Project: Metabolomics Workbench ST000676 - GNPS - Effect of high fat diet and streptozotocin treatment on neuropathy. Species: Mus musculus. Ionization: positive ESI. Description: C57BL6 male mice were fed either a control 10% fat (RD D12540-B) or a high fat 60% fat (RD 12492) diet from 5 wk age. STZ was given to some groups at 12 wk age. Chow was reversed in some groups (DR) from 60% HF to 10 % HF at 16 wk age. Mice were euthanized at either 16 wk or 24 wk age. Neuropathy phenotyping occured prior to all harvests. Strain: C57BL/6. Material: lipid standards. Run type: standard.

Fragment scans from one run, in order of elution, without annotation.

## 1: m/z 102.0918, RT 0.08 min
m/z (Th)  Intensity
60.0452  100.0
102.0883  86.9
60.0815  12.8

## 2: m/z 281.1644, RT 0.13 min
m/z (Th)  Intensity
151.0232  100.0
150.0214  77.6
149.0178  57.0
207.0841  24.4
206.0818  9.1
121.0261  4.3
205.0796  3.8
122.0273  3.7

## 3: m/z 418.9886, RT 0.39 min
m/z (Th)  Intensity
268.9996  100.0
418.9876  93.8
254.9822  79.6
186.9948  75.2
104.9930  27.2
172.9771  14.0
255.0597  5.9
359.1328  4.0
336.9815  3.4
358.9500  3.0

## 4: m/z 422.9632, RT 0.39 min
m/z (Th)  Intensity
422.9635  100.0
186.9951  32.4
104.9929  18.1
258.9611  6.2
340.9616  3.7
363.0292  1.6
280.9654  1.5
341.0090  1.2
341.0433  1.2
64.9784  1.0

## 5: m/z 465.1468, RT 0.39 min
m/z (Th)  Intensity
301.1416  100.0
465.1475  18.3
186.9960  14.3
104.9925  4.8
219.0839  3.6

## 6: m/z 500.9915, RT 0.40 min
m/z (Th)  Intensity
500.9927  100.0
268.9986  92.6
186.9956  60.4
418.9893  46.3
254.9839  38.6
433.0067  22.9
104.9932  15.4
351.0081  9.9
172.9796  7.3
336.9769  7.0
441.0503  5.3
440.9614  4.1
441.0162  4.1
456.9503  3.6
336.9941  3.4

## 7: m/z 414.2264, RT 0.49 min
m/z (Th)  Intensity
301.1416  100.0
379.1823  10.8
88.1129  9.6
397.2901  9.4
209.0779  9.0
379.2895  5.5
255.1232  4.5
271.1528  4.4
379.2400  4.3
276.8918  4.2
102.1294  4.1
397.1829  4.1
397.2352  3.8
353.9386  3.6
105.0707  3.6
396.2048  3.3

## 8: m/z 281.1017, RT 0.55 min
m/z (Th)  Intensity
151.0286  100.0
150.0269  89.5
149.0225  56.2
207.0916  14.5
123.0322  7.6
281.1018  6.7
263.1688  6.5
122.0352  6.2
221.1613  4.6
206.0954  4.2
93.0348  3.9
121.0297  3.6
127.0859  3.0

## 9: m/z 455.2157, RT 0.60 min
m/z (Th)  Intensity
455.2164  100.0
69.0474  21.1
395.0830  9.6
414.2786  4.4
354.8626  4.0
177.1418  2.1
393.0292  2.1
348.9489  1.0
349.0069  1.0

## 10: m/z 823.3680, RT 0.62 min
m/z (Th)  Intensity
437.1919  100.0
823.3616  42.2
409.1640  27.4

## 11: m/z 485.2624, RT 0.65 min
m/z (Th)  Intensity
485.2644  100.0
71.0626  27.3
286.9579  4.6
425.1234  2.5
99.0928  2.4
422.8872  1.2
256.9568  1.0

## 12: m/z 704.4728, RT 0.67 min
m/z (Th)  Intensity
318.2986  100.0
290.2730  4.3

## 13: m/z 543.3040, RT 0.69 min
m/z (Th)  Intensity
543.2993  100.0
129.1011  95.6
437.1977  64.3
87.0570  18.1
409.1594  13.4
508.2140  13.0
482.9529  12.7
128.1186  11.7
437.2293  10.4
157.0973  7.2
438.9025  6.9
302.1482  5.7
480.9098  5.4
438.9513  5.2
129.1375  4.7
483.0836  3.6
483.1115  3.6
420.9893  3.4

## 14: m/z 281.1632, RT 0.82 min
m/z (Th)  Intensity
151.0276  100.0
150.0262  90.1
149.0240  58.0
281.1601  36.8
207.0891  26.2
206.0844  12.0
123.0321  5.0
121.0303  4.2

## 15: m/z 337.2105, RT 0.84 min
m/z (Th)  Intensity
59.0626  100.0
279.0986  5.4
216.9499  3.4

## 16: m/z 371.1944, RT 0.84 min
m/z (Th)  Intensity
371.1990  100.0
59.0621  40.6
129.0466  11.1

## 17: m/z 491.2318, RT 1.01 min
m/z (Th)  Intensity
491.2326  100.0
59.0629  12.2
377.3284  4.2
286.9496  3.6
327.0231  1.3
213.1651  1.0
103.1287  0.7

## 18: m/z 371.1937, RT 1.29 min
m/z (Th)  Intensity
371.1958  100.0
59.0620  78.3
355.0781  28.5
310.8902  17.8
308.9955  13.3
129.0540  11.5
266.9922  8.2
281.0507  4.2

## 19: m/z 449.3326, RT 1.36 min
m/z (Th)  Intensity
449.3380  100.0
59.0632  43.4
431.2836  5.3
88.1121  5.0
171.1490  4.4
388.9579  4.2
370.9332  3.3
414.3009  2.6
405.0157  2.6
222.8838  2.5
388.9371  2.5
171.1180  2.2
284.9590  2.1
389.2141  1.7
363.9313  1.6
329.0183  1.5
327.0346  1.5
238.9483  1.3

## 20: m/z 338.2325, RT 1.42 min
m/z (Th)  Intensity
59.0634  100.0
60.0664  16.6
60.0834  14.0
280.1058  8.5
303.2449  8.4
279.1624  7.6
280.0940  6.7
279.0978  6.5
149.0212  6.2
321.2360  5.0
88.1115  4.8
296.9659  4.6
321.0785  3.8
192.9017  3.7
277.9673  3.6
252.9388  3.4
101.0599  3.2
60.0580  3.2

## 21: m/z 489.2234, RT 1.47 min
m/z (Th)  Intensity
105.0688  100.0
428.9381  79.1
369.1713  57.7
249.1132  48.5
426.9116  33.8
211.0954  31.7
428.9812  28.3
392.3584  27.0
428.8438  22.6
368.9674  21.0
211.0589  19.8
119.0470  19.4
288.8641  18.5
392.3339  16.2
105.0811  14.7
278.9060  13.7
128.9551  12.4
454.3553  11.6
111.0470  11.5
426.8731  11.3
384.9651  10.7
301.1276  9.5

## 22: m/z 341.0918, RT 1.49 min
m/z (Th)  Intensity
341.0950  100.0
247.0500  16.3
152.0684  13.9
305.9893  9.1
280.9167  8.7
229.0392  7.8
215.0143  7.6
154.9409  6.5
228.1005  5.9
214.9579  5.7
59.0637  4.0
180.9806  3.5
151.0530  3.2
165.0745  1.7

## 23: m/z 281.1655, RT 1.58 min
m/z (Th)  Intensity
151.0280  100.0
150.0262  83.8
149.0235  52.7
281.1643  33.6
207.0903  21.1
206.0893  9.4
205.0851  4.7
121.0274  4.2
122.0328  4.1
123.0349  3.6

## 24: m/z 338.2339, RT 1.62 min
m/z (Th)  Intensity
59.0633  100.0
60.0835  20.1
60.0670  14.4
111.1203  9.5
321.1937  9.1
321.1494  8.0
233.1533  7.6
296.9660  6.1
279.0887  5.9
192.9039  5.8
149.0221  5.6
280.0865  5.1
205.0847  5.1
280.1075  4.3
88.1098  3.8
161.1324  3.4

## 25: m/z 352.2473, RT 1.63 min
m/z (Th)  Intensity
74.0976  100.0
279.0934  8.6
335.2945  6.1
279.1689  5.5
149.0296  3.8
335.2131  3.6
185.1592  3.6
306.2720  3.5
289.9313  3.4
289.9722  3.4
97.0664  3.3
59.0600  3.2

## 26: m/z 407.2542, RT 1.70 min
m/z (Th)  Intensity
407.2553  100.0
129.1020  20.6
253.2475  14.7
282.0540  13.6
155.0071  13.2
87.0555  10.1
301.1405  8.7
59.0629  6.7
129.0576  6.1
362.9600  5.9
298.0766  5.3
224.0719  4.6
346.9723  4.3
182.0326  4.2
155.0222  3.8
241.0618  3.6
389.2003  3.0
346.9526  2.9
128.9563  2.6
281.0591  2.6
208.0314  2.2
123.1199  1.7

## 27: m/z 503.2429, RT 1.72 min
m/z (Th)  Intensity
503.2409  100.0
486.3474  15.2
420.9743  13.9
119.0853  11.1
105.0711  8.1
383.1550  6.3
383.1859  4.9
249.1069  4.5
443.2385  4.0
225.1942  3.7
378.8467  3.7
119.0544  3.5
323.2165  3.4
359.1904  2.7
296.8680  2.5
181.0105  1.9
133.0840  1.6
291.2419  1.6
121.0690  1.0

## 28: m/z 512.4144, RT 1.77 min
m/z (Th)  Intensity
184.0725  100.0
512.4124  75.2
185.0755  46.0
186.0779  31.3
495.3843  20.8
494.3507  11.7
327.2028  10.8
133.0834  6.7
495.4120  5.5
495.2475  4.4
327.2916  3.0

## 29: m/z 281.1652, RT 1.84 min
m/z (Th)  Intensity
151.0285  100.0
150.0266  82.2
149.0235  59.3
281.1660  29.9
207.0898  19.3
206.0881  8.6
123.0347  4.4
205.0826  4.1
121.0280  4.0

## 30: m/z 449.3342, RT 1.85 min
m/z (Th)  Intensity
59.0626  100.0
88.1147  22.1
432.3453  13.4
396.2289  8.5
388.9911  8.5

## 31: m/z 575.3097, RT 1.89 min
m/z (Th)  Intensity
575.3099  100.0
279.1596  14.9
280.1623  11.2
149.0241  8.8
59.0628  6.5
205.0846  6.3
150.0264  3.5
206.0879  3.2
532.3334  2.0
493.3519  1.5
533.3395  1.3
297.2404  0.9
335.1227  0.8
327.2876  0.6
573.4878  0.6
517.3546  0.5
512.9485  0.5

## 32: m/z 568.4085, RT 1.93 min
m/z (Th)  Intensity
510.3547  100.0
568.4084  17.5
184.0726  10.3
492.3430  6.5

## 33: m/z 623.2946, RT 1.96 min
m/z (Th)  Intensity
623.2955  100.0
507.2617  26.6
563.2618  18.4
563.2949  17.0
492.3386  13.8
448.1609  11.8
104.1063  4.3
492.3738  4.1
104.1146  4.1
510.3629  2.8
324.1947  2.2
507.2396  1.4

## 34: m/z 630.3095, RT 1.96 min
m/z (Th)  Intensity
630.3016  100.0
532.3356  42.7
548.3158  18.4
527.2113  15.5
527.1877  14.0
473.2554  7.6
473.2876  3.8
304.0211  3.0
262.0828  2.8
327.2873  2.1
203.0030  1.7

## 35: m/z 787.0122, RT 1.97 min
m/z (Th)  Intensity
532.3350  100.0
787.0046  30.2
473.2624  21.2

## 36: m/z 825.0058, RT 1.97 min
m/z (Th)  Intensity
825.0002  100.0
532.3387  64.6
794.9918  63.8
104.1045  27.1
314.3347  12.3
473.2639  7.6
315.3233  4.1

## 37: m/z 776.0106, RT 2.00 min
m/z (Th)  Intensity
532.3365  100.0
510.3547  62.1
776.0147  38.4
473.2625  12.7
533.3431  4.9
184.0743  3.9
104.1062  3.1

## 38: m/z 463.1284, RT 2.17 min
m/z (Th)  Intensity
281.0519  100.0
463.1335  77.9
223.0611  63.6
297.0728  49.6
355.0697  46.2
207.0304  46.0
446.1205  33.7
371.0995  26.7
297.0916  22.9
446.1626  18.0
402.8693  17.1
405.0034  15.0
265.0194  13.9
296.8728  11.0
342.0302  9.9
298.9594  9.2
430.0887  8.8
298.9911  7.4
299.0546  7.4
190.9991  7.4
167.0545  6.9
429.0973  6.6

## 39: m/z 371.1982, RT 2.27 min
m/z (Th)  Intensity
371.1948  100.0
59.0629  56.3
268.9699  5.9
259.1924  5.8
129.0530  4.1
123.0784  4.0
59.0908  3.4
128.9536  2.0

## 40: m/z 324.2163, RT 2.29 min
m/z (Th)  Intensity
149.0259  100.0
205.0765  32.2
279.1573  31.3
307.2302  26.3
289.1654  19.1
113.0563  12.0
289.1758  9.6

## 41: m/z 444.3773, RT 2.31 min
m/z (Th)  Intensity
427.3108  100.0
59.0626  99.2
427.2714  42.9
185.1189  18.8
295.1411  11.9
88.1130  10.8
185.1093  9.4

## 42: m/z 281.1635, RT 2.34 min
m/z (Th)  Intensity
151.0275  100.0
150.0269  73.8
149.0222  51.1
207.0918  20.6
206.0898  13.4
122.0280  4.8
239.1555  4.3
123.0368  3.5

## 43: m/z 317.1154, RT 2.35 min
m/z (Th)  Intensity
317.1125  100.0
256.9604  44.3
214.9534  14.9
282.2493  12.4
256.9742  6.7
275.1697  6.1
257.0699  5.9
98.9752  4.6
59.0642  3.6
88.1126  2.9
128.9552  2.1

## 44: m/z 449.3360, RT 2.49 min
m/z (Th)  Intensity
449.3367  100.0
59.0623  47.8
283.0085  4.2

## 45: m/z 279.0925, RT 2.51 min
m/z (Th)  Intensity
149.0229  100.0
205.0852  14.4
121.0284  4.1

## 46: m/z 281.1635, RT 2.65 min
m/z (Th)  Intensity
151.0280  100.0
150.0260  82.8
149.0230  55.7
281.1659  42.0
207.0923  23.3
206.0868  7.4
121.0265  5.9
205.0792  4.1
122.0318  3.9

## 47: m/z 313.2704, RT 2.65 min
m/z (Th)  Intensity
149.0234  100.0
91.0549  69.9
205.0841  24.4
313.2717  5.7
255.2377  4.1
65.0433  3.1

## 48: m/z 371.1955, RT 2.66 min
m/z (Th)  Intensity
371.1972  100.0
59.0651  33.0
59.0602  29.4
59.0778  15.5
166.9513  10.4
88.1193  2.5

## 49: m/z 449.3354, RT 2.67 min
m/z (Th)  Intensity
59.0635  100.0
88.1140  22.8

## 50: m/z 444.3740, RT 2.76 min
m/z (Th)  Intensity
444.3784  100.0
185.1157  21.5
59.0629  19.8
427.3670  15.0
324.2416  10.1
409.2472  9.3
102.1305  8.7
88.1175  6.2
203.1207  5.6
57.0720  5.0
386.3111  3.9
409.3105  3.3
132.1420  3.0
427.3227  2.7
427.3402  2.7
301.1304  2.3
89.0607  1.2
340.0192  1.2
301.1488  1.1

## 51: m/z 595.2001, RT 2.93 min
m/z (Th)  Intensity
595.2024  100.0
59.0636  14.7
317.1127  8.3
535.1932  3.7
535.1320  0.9

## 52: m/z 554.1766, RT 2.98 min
m/z (Th)  Intensity
371.0984  100.0
355.0692  47.1
554.1757  32.0
223.0638  19.2
281.0511  14.7
266.9979  12.0
537.1489  10.3
207.0330  6.8
519.1389  5.7
297.0844  4.7

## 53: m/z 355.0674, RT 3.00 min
m/z (Th)  Intensity
355.0707  100.0
266.9991  30.7
149.0222  6.9
73.0491  6.7
295.1979  5.8
250.9675  5.5
279.1621  3.4
222.9396  2.9
199.0766  2.5
205.0842  2.1
295.0770  2.1
190.9078  2.0
268.9762  1.8
337.1972  1.8
254.1634  1.5
235.0328  1.5
178.9661  1.3
314.0502  1.3
294.9213  1.2
268.9944  1.2
243.0650  1.1
205.0948  1.0

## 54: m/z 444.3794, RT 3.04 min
m/z (Th)  Intensity
444.3801  100.0
59.0632  25.7
427.3778  17.7
185.1149  4.1
363.3068  3.7
409.3270  2.8
383.9468  2.2
301.1498  1.9
88.1180  1.3
409.2727  1.1
102.1271  1.1
166.0808  1.1
356.0579  1.0

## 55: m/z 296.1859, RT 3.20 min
m/z (Th)  Intensity
149.0237  100.0
279.1592  25.8
205.0853  20.2
121.0295  3.3

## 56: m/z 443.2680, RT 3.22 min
m/z (Th)  Intensity
443.2648  100.0
309.2102  81.7
383.2537  12.2
327.2199  3.6

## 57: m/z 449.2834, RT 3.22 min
m/z (Th)  Intensity
367.2821  100.0
59.0633  47.1
449.2839  45.2
389.2628  29.3
104.9937  4.7
315.2183  3.3
88.1108  3.1

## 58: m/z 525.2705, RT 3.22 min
m/z (Th)  Intensity
465.2498  100.0
525.2762  50.5
391.2202  15.2
213.0034  4.7
508.1617  3.1

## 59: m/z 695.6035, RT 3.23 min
m/z (Th)  Intensity
351.3083  100.0
695.5999  59.4
580.5385  30.5

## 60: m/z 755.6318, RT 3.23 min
m/z (Th)  Intensity
755.6240  100.0
365.1397  19.3
695.5117  13.3
392.2843  7.5
411.2051  5.1
365.1276  4.8
59.0608  2.9
411.2437  2.6
59.0817  1.0

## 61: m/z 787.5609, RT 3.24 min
m/z (Th)  Intensity
787.5592  100.0
443.2679  61.3
727.5430  26.7
309.2108  15.3
653.5131  5.8
383.2479  5.5
635.4819  2.9
401.2519  2.7
401.2711  2.5

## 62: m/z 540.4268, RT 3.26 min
m/z (Th)  Intensity
540.4255  100.0
523.3995  55.9
253.1056  26.6
480.2253  25.5
191.1040  21.2
165.0891  8.7
235.0934  7.6
271.1168  5.9
207.0987  4.5
505.4008  4.4
481.2279  4.3
211.0931  4.2
209.1177  4.2
193.0872  4.0
489.0463  3.9
523.0861  3.9
261.1043  3.7
523.4441  3.3
349.2715  2.7
367.2808  2.5
149.0981  2.5
505.3714  2.2

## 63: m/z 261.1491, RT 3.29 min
m/z (Th)  Intensity
98.9759  100.0
140.0009  27.8
160.0381  25.4
160.0023  22.3
99.9787  21.1
159.0352  17.3
158.9952  17.3
201.0612  16.7
244.1511  12.3
140.9964  9.3
201.0396  8.3
243.1245  6.1
227.1730  5.9
142.0879  4.7
